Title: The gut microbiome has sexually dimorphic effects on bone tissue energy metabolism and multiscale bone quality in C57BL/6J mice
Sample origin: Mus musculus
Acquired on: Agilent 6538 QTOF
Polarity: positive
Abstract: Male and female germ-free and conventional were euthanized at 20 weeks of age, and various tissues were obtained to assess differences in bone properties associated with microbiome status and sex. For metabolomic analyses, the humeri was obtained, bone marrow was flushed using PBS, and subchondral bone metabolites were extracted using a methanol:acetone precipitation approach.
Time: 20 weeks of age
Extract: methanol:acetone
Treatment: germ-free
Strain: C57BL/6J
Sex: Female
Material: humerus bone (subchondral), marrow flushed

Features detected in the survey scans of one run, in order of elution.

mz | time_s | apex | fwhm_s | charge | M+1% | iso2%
124.241 | 589 | 9.7e2 | 11 | - | - | -
100.928 | 590 | 2.8e3 | 63 | - | - | -
178.884 | 590 | 1.8e3 | 45 | - | - | -
305.154 | 591 | 1.9e3 | 30 | - | - | -
135.923 | 593 | 1.3e3 | 8 | - | - | -
248.877 | 593 | 1.2e3 | 12 | - | - | -
231.905 | 594 | 3.9e3 | 207 | - | - | -
318.871 | 594 | 1.5e3 | 33 | - | - | -
194.932 | 594 | 1.4e3 | 22 | - | - | -
122.911 | 594 | 1.2e3 | 12 | - | - | -
201.883 | 596 | 2.2e3 | 59 | - | - | -
125.960 | 596 | 1.5e3 | 18 | - | - | -
110.970 | 596 | 1.3e3 | 7 | - | - | -
124.160 | 597 | 1.6e3 | 8 | - | - | -
111.940 | 598 | 3.6e3 | 33 | - | - | -
205.905 | 600 | 3.1e3 | 180 | - | - | -
234.902 | 602 | 2.2e3 | 37 | - | - | -
141.933 | 602 | 1.6e3 | 33 | - | - | -
194.879 | 602 | 1.5e3 | 25 | - | - | -
132.899 | 602 | 1.2e3 | 12 | - | - | -
108.961 | 604 | 4.2e3 | 14 | - | - | -
241.877 | 604 | 1.9e3 | 60 | - | - | -
116.947 | 604 | 1.4e3 | 30 | - | - | -
120.949 | 604 | 1.1e3 | 14 | - | - | -
166.128 | 606 | 2.8e3 | 56 | - | - | -
111.965 | 606 | 1.5e3 | 42 | - | - | -
139.117 | 606 | 1.3e3 | 15 | - | - | -
193.923 | 608 | 3.8e3 | 16 | - | - | -
285.271 | 608 | 1.6e3 | 38 | - | - | -
120.964 | 609 | 3.9e3 | 59 | - | - | -
140.915 | 609 | 2.3e3 | 8 | - | - | -
245.095 | 609 | 1.5e3 | 44 | - | - | -
282.856 | 609 | 1.5e3 | 8 | - | - | -
226.152 | 609 | 1.4e3 | 11 | - | - | -
120.968 | 610 | 4.7e3 | 14 | - | - | -
121.086 | 610 | 1.9e3 | 119 | - | - | -
1559.909 | 612 | 1.7e3 | 268 | - | - | -
200.852 | 613 | 1.5e3 | 41 | - | - | -
124.160 | 616 | 1.5e3 | 29 | - | - | -
213.886 | 617 | 1.4e3 | 16 | - | - | -
246.857 | 619 | 1.1e3 | 22 | - | - | -
124.249 | 619 | 9.4e2 | 8 | - | - | -
102.007 | 619 | 8.8e2 | 10 | - | - | -
113.939 | 620 | 2.0e3 | 33 | - | - | -
128.948 | 620 | 1.7e3 | 8 | - | - | -
125.960 | 620 | 1.5e3 | 31 | - | - | -
282.897 | 620 | 1.4e3 | 23 | - | - | -
136.976 | 620 | 1.3e3 | 5 | - | - | -
217.103 | 621 | 4.2e3 | 57 | - | - | -
120.968 | 621 | 3.7e3 | 16 | - | - | -
158.959 | 621 | 1.1e3 | 11 | - | - | -
256.902 | 623 | 2.2e3 | 154 | - | - | -
122.911 | 623 | 1.4e3 | 11 | - | - | -
220.932 | 623 | 1.3e3 | 37 | - | - | -
195.963 | 624 | 1.4e3 | 20 | - | - | -
110.970 | 624 | 1.2e3 | 8 | - | - | -
140.915 | 625 | 2.2e3 | 10 | - | - | -
177.955 | 625 | 1.8e3 | 63 | - | - | -
124.175 | 627 | 1.1e3 | 53 | - | - | -
100.939 | 628 | 1.6e3 | 16 | - | - | -
104.954 | 628 | 1.1e3 | 7 | - | - | -
112.976 | 630 | 1.3e3 | 11 | - | - | -
128.948 | 631 | 1.3e3 | 8 | - | - | -
111.940 | 632 | 3.4e3 | 68 | - | - | -
124.986 | 632 | 1.3e3 | 11 | - | - | -
193.923 | 634 | 2.9e3 | 18 | - | - | -
172.856 | 634 | 1.3e3 | 8 | - | - | -
113.935 | 635 | 2.1e3 | 31 | - | - | -
285.276 | 635 | 2.0e3 | 46 | - | - | -
213.881 | 635 | 1.9e3 | 15 | - | - | -
178.884 | 635 | 1.5e3 | 33 | - | - | -
241.877 | 635 | 1.4e3 | 29 | - | - | -
124.241 | 635 | 9.4e2 | 7 | - | - | -
243.936 | 636 | 1.3e3 | 15 | - | - | -
113.939 | 638 | 2.1e3 | 14 | - | - | -
295.188 | 638 | 1.5e3 | 86 | - | - | -
201.883 | 638 | 1.3e3 | 33 | - | - | -
283.874 | 638 | 1.2e3 | 11 | - | - | -
324.886 | 638 | 1.2e3 | 12 | - | - | -
124.183 | 638 | 9.1e2 | 16 | - | - | -
305.154 | 639 | 1.6e3 | 11 | - | - | -
116.947 | 640 | 1.7e3 | 20 | - | - | -
126.961 | 642 | 3.6e3 | 50 | - | - | -
115.956 | 642 | 3.1e3 | 15 | - | - | -
226.896 | 642 | 1.4e3 | 19 | - | - | -
175.118 | 642 | 1.2e3 | 11 | - | - | -
116.928 | 643 | 2.0e3 | 35 | - | - | -
102.053 | 643 | 1.7e3 | 27 | - | - | -
158.959 | 643 | 1.4e3 | 27 | - | - | -
282.897 | 643 | 1.1e3 | 11 | - | - | -
126.997 | 645 | 2.5e3 | 14 | - | - | -
132.899 | 645 | 1.7e3 | 34 | - | - | -
289.155 | 645 | 1.2e3 | 15 | - | - | -
124.160 | 647 | 1.3e3 | 27 | - | - | -
128.948 | 649 | 1.6e3 | 10 | - | - | -
132.099 | 649 | 1.0e3 | 19 | - | - | -
160.982 | 650 | 4.1e3 | 467 | - | - | -
164.925 | 651 | 3.3e3 | 482 | - | - | -
111.943 | 651 | 3.1e3 | 8 | - | - | -
141.957 | 651 | 2.7e3 | 11 | - | - | -
162.123 | 651 | 2.0e3 | 64 | - | - | -
262.918 | 651 | 1.8e3 | 80 | - | - | -
132.063 | 651 | 1.6e3 | 11 | - | - | -
193.904 | 653 | 9.6e2 | 18 | - | - | -
178.884 | 654 | 1.6e3 | 14 | - | - | -
125.960 | 654 | 1.0e3 | 10 | - | - | -
272.873 | 654 | 9.7e2 | 8 | - | - | -
105.940 | 657 | 1.7e3 | 12 | - | - | -
282.902 | 657 | 1.4e3 | 27 | - | - | -
110.945 | 658 | 1.7e3 | 11 | - | - | -
158.972 | 658 | 1.1e3 | 22 | - | - | -
213.886 | 660 | 1.4e3 | 14 | - | - | -
161.101 | 661 | 1.6e3 | 19 | - | - | -
283.874 | 661 | 1.3e3 | 14 | - | - | -
217.097 | 662 | 3.7e3 | 14 | - | - | -
140.915 | 662 | 2.4e3 | 18 | - | - | -
128.960 | 662 | 2.1e3 | 45 | - | - | -
237.869 | 662 | 1.8e3 | 181 | - | - | -
132.899 | 662 | 1.4e3 | 11 | - | - | -
128.948 | 662 | 1.3e3 | 8 | - | - | -
172.856 | 662 | 1.3e3 | 12 | - | - | -
245.095 | 664 | 1.7e3 | 50 | - | - | -
282.897 | 665 | 1.2e3 | 14 | - | - | -
108.080 | 666 | 2.5e3 | 10 | - | - | -
148.093 | 666 | 1.4e3 | 14 | - | - | -
226.896 | 666 | 1.0e3 | 22 | - | - | -
166.128 | 668 | 2.5e3 | 26 | - | - | -
124.318 | 668 | 8.2e2 | 15 | - | - | -
217.103 | 669 | 3.5e3 | 8 | - | - | -
215.119 | 669 | 2.0e3 | 138 | - | - | -
213.881 | 669 | 1.7e3 | 30 | - | - | -
289.119 | 669 | 1.5e3 | 15 | - | - | -
240.839 | 669 | 1.5e3 | 29 | - | - | -
131.959 | 669 | 1.1e3 | 15 | - | - | -
193.928 | 670 | 2.4e3 | 18 | - | - | -
139.104 | 670 | 2.3e3 | 67 | - | - | -
123.054 | 670 | 1.6e3 | 57 | - | - | -
113.939 | 670 | 1.4e3 | 8 | - | - | -
353.263 | 672 | 1.6e3 | 80 | - | - | -
124.163 | 672 | 1.1e3 | 15 | - | - | -
157.886 | 672 | 1.1e3 | 22 | - | - | -
220.932 | 672 | 9.6e2 | 11 | - | - | -
124.183 | 672 | 9.4e2 | 10 | - | - | -
115.956 | 673 | 3.0e3 | 33 | - | - | -
285.271 | 673 | 2.6e3 | 16 | - | - | -
141.933 | 673 | 1.4e3 | 19 | - | - | -
323.221 | 673 | 9.2e2 | 12 | - | - | -
226.152 | 675 | 1.4e3 | 30 | - | - | -
243.936 | 675 | 1.2e3 | 11 | - | - | -
1243.953 | 675 | 9.2e2 | 12 | - | - | -
110.974 | 676 | 1.5e3 | 14 | - | - | -
140.919 | 677 | 2.2e3 | 132 | - | - | -
241.877 | 677 | 1.2e3 | 23 | - | - | -
123.154 | 677 | 1.2e3 | 40 | - | - | -
144.990 | 677 | 9.6e2 | 14 | - | - | -
217.097 | 680 | 4.1e3 | 11 | - | - | -
158.959 | 680 | 1.4e3 | 37 | - | - | -
318.871 | 681 | 1.5e3 | 50 | - | - | -
128.956 | 683 | 1.6e3 | 10 | - | - | -
241.882 | 683 | 9.7e2 | 7 | - | - | -
226.948 | 684 | 2.0e3 | 241 | - | - | -
134.940 | 684 | 1.3e3 | 31 | - | - | -
102.053 | 685 | 1.5e3 | 79 | - | - | -
245.127 | 685 | 1.4e3 | 11 | - | - | -
124.160 | 685 | 1.3e3 | 7 | - | - | -
221.874 | 685 | 1.3e3 | 20 | - | - | -
132.071 | 685 | 1.3e3 | 10 | - | - | -
120.949 | 685 | 1.1e3 | 8 | - | - | -
104.104 | 687 | 1.9e3 | 50 | - | - | -
285.276 | 687 | 1.9e3 | 50 | - | - | -
142.945 | 689 | 1.2e3 | 8 | - | - | -
241.877 | 689 | 1.2e3 | 61 | - | - | -
126.961 | 691 | 3.1e3 | 46 | - | - | -
110.945 | 691 | 2.3e3 | 20 | - | - | -
144.923 | 691 | 1.5e3 | 12 | - | - | -
214.838 | 691 | 1.3e3 | 11 | - | - | -
220.932 | 692 | 1.1e3 | 15 | - | - | -
114.914 | 694 | 3.2e3 | 99 | - | - | -
248.893 | 694 | 2.3e3 | 202 | - | - | -
141.957 | 694 | 2.1e3 | 8 | - | - | -
226.896 | 695 | 1.4e3 | 11 | - | - | -
184.883 | 696 | 4.2e3 | 161 | - | - | -
113.939 | 696 | 1.9e3 | 11 | - | - | -
295.188 | 698 | 1.3e3 | 12 | - | - | -
1243.954 | 698 | 1.1e3 | 10 | - | - | -
217.103 | 699 | 4.4e3 | 26 | - | - | -
141.953 | 699 | 2.4e3 | 22 | - | - | -
110.941 | 699 | 2.1e3 | 173 | - | - | -
193.928 | 700 | 2.5e3 | 11 | - | - | -
105.940 | 700 | 2.2e3 | 23 | - | - | -
243.936 | 700 | 1.3e3 | 18 | - | - | -
126.089 | 700 | 1.2e3 | 18 | - | - | -
267.113 | 700 | 1.2e3 | 15 | - | - | -
115.960 | 704 | 2.4e3 | 14 | - | - | -
266.880 | 704 | 1.2e3 | 20 | - | - | -
213.886 | 706 | 1.7e3 | 7 | - | - | -
132.063 | 706 | 1.4e3 | 40 | - | - | -
125.960 | 706 | 1.2e3 | 7 | - | - | -
243.888 | 707 | 1.9e3 | 64 | - | - | -
301.134 | 707 | 1.6e3 | 27 | - | - | -
